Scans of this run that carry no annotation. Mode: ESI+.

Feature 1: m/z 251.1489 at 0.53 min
strong (>30%): 54.013 55.021 56.030 81.023 82.029 83.038 93.020
medium (5-30%): 52.917 57.000 57.027 66.013 67.019 68.016 69.026 70.043 71.928 80.024 86.073 91.998 92.979 107.034 118.028 119.012 120.033 123.066 134.064
weak (<5%): 136.040 145.044

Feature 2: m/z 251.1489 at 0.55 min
strong (>30%): 54.027 56.044 66.028 70.057 81.038 82.043 83.051 93.035
medium (5-30%): 53.034 54.940 55.010 55.927 66.010 67.020 67.032 67.972 80.933 92.015 94.040 94.048 110.059 118.996 119.937 120.013 122.932 130.047 156.062 163.098

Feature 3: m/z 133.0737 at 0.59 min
strong (>30%): 50.010 51.018 53.008 63.017 65.007
medium (5-30%): 52.026 54.028 55.022 62.008 64.011 64.026 65.033 66.015 67.021 67.030 74.999 75.998 76.013 77.004 77.030 78.027 80.039 91.027 93.038 131.051
weak (<5%): 61.000 68.038

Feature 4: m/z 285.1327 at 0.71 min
strong (>30%): 54.027 56.042 77.029 81.034 82.043 83.050 93.034
medium (5-30%): 55.034 56.957 66.023 91.021 91.042 94.035 103.042 110.060 120.064 122.988 128.034 130.053 156.042
weak (<5%): 57.043 80.031 84.052 85.025 96.066 111.060 121.065 153.028

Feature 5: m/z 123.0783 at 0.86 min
strong (>30%): 50.014 55.934
medium (5-30%): 51.023 51.938 52.944 54.032 57.934 64.969 67.935
weak (<5%): 52.017

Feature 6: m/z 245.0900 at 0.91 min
strong (>30%): 65.028 77.025 91.040
medium (5-30%): 51.013 66.031 78.030 92.042 103.036 130.042
weak (<5%): 53.015 53.032 55.045 63.012 90.035 116.041 127.034 145.058 146.058 153.028 184.033 215.885

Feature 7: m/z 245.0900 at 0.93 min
strong (>30%): 65.030 91.042
medium (5-30%): 51.015 53.930 54.027 55.036 63.014 72.926 77.028 92.043 93.040 102.033 103.038 139.033 166.042 180.049
weak (<5%): 53.028 65.958 66.032 68.050 80.040 84.021 96.998 104.036 106.049 107.033 144.063 187.003

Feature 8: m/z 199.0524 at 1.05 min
strong (>30%): 53.032 54.027 78.022 80.039
medium (5-30%): 51.015 56.042 63.014 63.935 65.030 66.024 67.018 76.007 77.027 79.028 82.054 84.035 89.026 91.042 92.021 96.031 108.027 168.045
weak (<5%): 72.929 82.036 110.045 114.032 142.046 143.045

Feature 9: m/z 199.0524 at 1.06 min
strong (>30%): 53.032 54.027 80.040
medium (5-30%): 51.015 52.995 55.013 58.985 63.015 63.934 65.031 67.035 68.041 75.014 77.028 81.045 102.023 103.039 111.983 115.043 117.040 129.017 155.048
weak (<5%): 55.031 70.054 72.927 78.026 109.989 125.020

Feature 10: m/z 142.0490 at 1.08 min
strong (>30%): 51.016 63.015
medium (5-30%): 50.008 53.018 67.010 68.040 68.998 89.025
weak (<5%): 52.008

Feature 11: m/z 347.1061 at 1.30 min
strong (>30%): 103.061 117.064 119.066 120.068 128.054 130.072 134.070 137.117 232.097
medium (5-30%): 113.043 145.083 207.070
weak (<5%): 101.017

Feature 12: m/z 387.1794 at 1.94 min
strong (>30%): 77.030 79.045 105.059
medium (5-30%): 91.043 103.042 106.062
weak (<5%): 51.017

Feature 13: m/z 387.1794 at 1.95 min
strong (>30%): 77.030 79.045 105.059
medium (5-30%): 65.030 80.051 103.042 106.060
weak (<5%): 51.017 91.043 102.035 104.045 169.058

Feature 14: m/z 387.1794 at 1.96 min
strong (>30%): 77.028 79.045 105.058
medium (5-30%): 91.043 103.041 106.061
weak (<5%): 51.020 65.030 104.048

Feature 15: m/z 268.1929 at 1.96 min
strong (>30%): 77.029 91.043 118.050 167.054 168.057
medium (5-30%): 51.017 65.030 66.036 78.030 80.041 92.054 93.046 106.053 117.041 119.058 128.044 129.039 129.053 130.048 139.035 140.035 141.035 155.051 166.042 169.072 181.059 182.064 183.069

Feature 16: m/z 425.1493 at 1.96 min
strong (>30%): 55.046 59.042 67.048 72.070 77.025 78.955 91.043 107.043 121.031 121.050 157.057
medium (5-30%): 57.064 78.967 119.036 155.054 156.064 158.075 181.096 183.056 190.049 198.086 203.127 204.064 247.074 306.949

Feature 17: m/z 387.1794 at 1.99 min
strong (>30%): 77.030 79.046 105.058
medium (5-30%): 91.043 103.042 106.061
weak (<5%): 104.046

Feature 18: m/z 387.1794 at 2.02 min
strong (>30%): 77.030 79.045 105.058
medium (5-30%): 91.043 103.042 106.062
weak (<5%): 93.059

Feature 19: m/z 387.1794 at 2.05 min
strong (>30%): 77.030 79.045 105.058
medium (5-30%): 80.050 91.042 103.042 106.062
weak (<5%): 55.048 78.034 88.010

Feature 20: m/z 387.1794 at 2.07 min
strong (>30%): 77.031 79.046 105.058
medium (5-30%): 103.042 106.061
weak (<5%): 91.045

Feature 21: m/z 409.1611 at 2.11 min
strong (>30%): 57.063 67.049 81.024 93.063 119.074 150.040 167.054 169.054 174.055 221.020 254.045
medium (5-30%): 104.038 128.048 136.042 143.059 175.956 179.099 202.049 281.060 309.082
weak (<5%): 91.046

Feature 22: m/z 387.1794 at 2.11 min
strong (>30%): 77.030 79.046 105.058
medium (5-30%): 80.048 103.043 106.061
weak (<5%): 78.032 91.043 104.047

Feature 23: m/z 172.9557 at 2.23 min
strong (>30%): 74.014
medium (5-30%): 50.014 73.007 75.021
weak (<5%): 51.022 60.982 76.025 77.039 115.055

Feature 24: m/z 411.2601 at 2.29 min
strong (>30%): 77.036 91.055 119.085
medium (5-30%): 55.054 62.014 71.063 73.024 78.045 79.056 82.069 92.054 93.067 103.051 104.058 105.067 112.066 117.062 155.059 181.093 189.005 189.066 235.076 366.110
weak (<5%): 56.022 150.024 160.066 284.110 355.103

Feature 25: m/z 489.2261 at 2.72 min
strong (>30%): 105.070
medium (5-30%): 77.037 79.054 91.053 103.054 106.074 119.048
weak (<5%): 208.100

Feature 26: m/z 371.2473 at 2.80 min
strong (>30%): 339.185 340.189
medium (5-30%): 157.088 158.093 182.096 184.111 325.168
weak (<5%): 198.127 341.188

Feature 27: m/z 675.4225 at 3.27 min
strong (>30%): 57.066 77.034 94.075 105.069 121.065 129.065 132.079 201.056
medium (5-30%): 86.029 93.072 106.062 174.069 174.127 249.106 318.204 371.263 395.234 502.214
weak (<5%): 234.118

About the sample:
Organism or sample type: Antarctic bacteria
Instrument: Agilent QTOF
Treatment: sodium nitroprusside (SNP)
Medium: YES
Project: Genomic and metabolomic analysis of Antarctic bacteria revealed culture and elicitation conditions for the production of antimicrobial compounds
